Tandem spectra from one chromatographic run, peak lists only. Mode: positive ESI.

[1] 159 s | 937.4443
301.140|35%
659.288|86%
937.441|100%

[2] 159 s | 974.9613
581.245|11%
637.306|100%
638.309|10%
639.311|5%
654.326|26%
659.288|67%
660.289|5%
966.450|5%
974.960|96%

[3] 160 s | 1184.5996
397.201|5%
531.274|100%
548.301|15%
637.305|5%
1184.602|59%

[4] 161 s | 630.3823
100.114|12%
119.088|4%
133.068|2%
263.128|5%
307.116|2%
397.202|7%
411.180|3%
531.273|64%
535.017|2%
600.323|9%
600.341|2%
630.380|100%

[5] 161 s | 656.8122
525.180|4%
526.185|5%
527.183|8%
581.241|17%
582.247|9%
583.249|38%
637.306|56%
638.305|4%
639.311|100%
640.313|12%
654.334|9%
656.810|21%

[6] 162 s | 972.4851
581.242|12%
637.306|100%
638.312|7%
654.333|40%
972.483|37%

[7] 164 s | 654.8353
337.025|5%
393.088|4%
525.183|14%
581.245|51%
582.248|10%
637.308|100%
638.313|36%

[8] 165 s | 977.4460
638.312|2%
659.290|70%
977.437|100%

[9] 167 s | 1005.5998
369.296|100%
553.254|4%
555.256|4%
945.493|8%
945.714|3%
1005.614|29%

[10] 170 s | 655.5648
59.062|6%
526.184|7%
581.249|5%
582.244|32%
638.308|100%
655.558|60%

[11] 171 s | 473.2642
59.061|14%
88.112|1%
181.100|1%
301.137|1%
306.197|1%
324.319|2%
412.878|1%
413.273|1%
456.334|1%
456.394|1%
456.437|1%
471.751|1%
473.265|100%

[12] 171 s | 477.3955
59.063|8%
88.116|2%
189.165|2%
301.128|3%
417.354|1%
431.396|4%
441.359|1%
442.310|2%
442.325|1%
459.363|8%
459.390|3%
460.287|2%
477.395|100%

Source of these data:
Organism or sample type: Homo sapiens
Study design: Serum from people with fatty liver disease (NAFLD/NASH) was collected at baseline and after 1 and 12 months of subcutaneous leptin treatment. The study asks how the serum metabolome changes during leptin administration.
This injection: treatment: subcutaneous leptin; clinical group: fatty liver disease (NAFLD); method: positive mode QTOF; time: 1 month; material: serum
Project: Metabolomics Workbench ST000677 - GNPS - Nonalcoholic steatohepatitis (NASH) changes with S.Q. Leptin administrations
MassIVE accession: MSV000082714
